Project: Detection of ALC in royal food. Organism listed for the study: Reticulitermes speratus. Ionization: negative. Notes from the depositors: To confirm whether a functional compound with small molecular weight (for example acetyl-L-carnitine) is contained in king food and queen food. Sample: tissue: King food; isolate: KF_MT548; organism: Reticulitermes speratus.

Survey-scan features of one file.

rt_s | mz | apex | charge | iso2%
6 | 176.9786 | 5.0e5 | - | -
6 | 221.9884 | 3.0e5 | - | -
6 | 175.9822 | 1.2e5 | - | -
6 | 146.9603 | 1.2e5 | - | -
8 | 204.9931 | 2.0e6 | - | -
8 | 174.9555 | 1.7e6 | 1 | -
8 | 387.1157 | 9.3e5 | - | -
8 | 420.2518 | 8.6e5 | - | -
8 | 172.9572 | 7.9e5 | - | -
8 | 242.9439 | 4.7e5 | - | -
8 | 422.9458 | 3.6e5 | - | -
8 | 154.9465 | 3.3e5 | - | -
8 | 310.9319 | 3.3e5 | - | -
8 | 340.9688 | 3.2e5 | - | -
8 | 378.9194 | 3.1e5 | - | -
8 | 300.9128 | 2.3e5 | - | -
8 | 278.9309 | 2.1e5 | - | -
8 | 490.9328 | 2.1e5 | - | -
8 | 520.9114 | 2.0e5 | - | -
8 | 181.0711 | 1.8e5 | - | -
8 | 374.2460 | 1.7e5 | - | -
8 | 446.9070 | 1.5e5 | - | -
8 | 558.9217 | 1.4e5 | - | -
8 | 272.8997 | 1.3e5 | - | -
8 | 360.8800 | 1.3e5 | - | -
8 | 173.9569 | 1.2e5 | - | -
8 | 161.0448 | 1.2e5 | - | -
8 | 146.0450 | 1.1e5 | - | -
8 | 272.9815 | 1.0e5 | - | -
8 | 270.9929 | 1.0e5 | - | -
8 | 288.9280 | 1.0e5 | - | -
8 | 420.8466 | 9.4e4 | - | -
8 | 514.8944 | 8.8e4 | - | -
8 | 361.1642 | 8.8e4 | - | -
8 | 523.0903 | 8.4e4 | - | -
8 | 203.0044 | 8.2e4 | - | -
8 | 215.0047 | 8.1e4 | - | -
8 | 172.0221 | 7.9e4 | - | -
8 | 382.9410 | 7.4e4 | - | -
8 | 191.0137 | 7.2e4 | - | -
8 | 253.1451 | 7.1e4 | - | -
8 | 468.9474 | 6.9e4 | - | -
8 | 402.8860 | 6.6e4 | - | -
8 | 147.0290 | 6.4e4 | - | -
8 | 227.0926 | 6.2e4 | - | -
8 | 280.9634 | 6.0e4 | - | -
8 | 308.9359 | 5.1e4 | - | -
8 | 294.9542 | 5.0e4 | - | -
8 | 340.8870 | 5.0e4 | - | -
8 | 329.1250 | 4.5e4 | - | -
8 | 320.8996 | 3.5e4 | - | -
10 | 201.0378 | 6.8e6 | 1 | 3
10 | 157.0110 | 6.6e6 | 1 | 2
10 | 112.9844 | 3.7e6 | 1 | -
10 | 146.9821 | 2.5e6 | 1 | 39
10 | 211.0973 | 1.5e6 | 1 | -
10 | 292.9876 | 1.5e6 | - | -
10 | 174.0013 | 1.4e6 | - | -
10 | 203.0137 | 1.3e6 | 1 | -
10 | 144.9638 | 1.2e6 | - | -
10 | 224.9993 | 1.2e6 | 1 | -
10 | 360.9752 | 1.2e6 | - | -
10 | 218.9822 | 1.1e6 | 1 | -
10 | 337.0138 | 1.0e6 | - | -
10 | 269.0263 | 9.7e5 | 1 | -
10 | 316.9485 | 8.7e5 | - | -
10 | 115.0197 | 7.6e5 | - | -
10 | 239.0927 | 7.2e5 | 1 | -
10 | 405.0014 | 7.0e5 | - | -
10 | 464.2779 | 6.7e5 | 1 | -
10 | 428.9627 | 6.7e5 | - | -
10 | 286.9706 | 6.2e5 | - | -
10 | 176.9978 | 6.0e5 | - | -
10 | 282.9586 | 5.7e5 | - | -
10 | 384.9364 | 5.0e5 | - | -
10 | 293.1767 | 4.8e5 | 1 | -
10 | 189.0571 | 4.7e5 | - | -
10 | 350.9461 | 4.6e5 | - | -
10 | 496.9509 | 4.4e5 | - | -
10 | 307.0806 | 4.3e5 | - | -
10 | 102.9556 | 4.2e5 | - | -
10 | 263.0092 | 4.2e5 | - | -
10 | 472.9891 | 4.1e5 | - | -
10 | 295.1557 | 4.0e5 | 1 | -
10 | 167.1070 | 3.9e5 | - | -
10 | 330.9970 | 3.9e5 | - | -
10 | 326.9849 | 3.8e5 | - | -
10 | 129.9748 | 3.6e5 | - | -
10 | 128.0343 | 3.6e5 | - | -
10 | 338.9896 | 3.4e5 | - | -
10 | 452.9243 | 3.4e5 | - | -
10 | 431.1421 | 3.4e5 | 1 | -
10 | 133.0304 | 3.1e5 | - | -
10 | 242.1766 | 3.0e5 | - | -
10 | 406.9775 | 3.0e5 | - | -
10 | 306.9198 | 2.9e5 | - | -
10 | 238.9319 | 2.9e5 | - | -
10 | 161.0255 | 2.9e5 | - | -
10 | 474.9654 | 2.8e5 | - | -
10 | 381.0405 | 2.6e5 | - | -
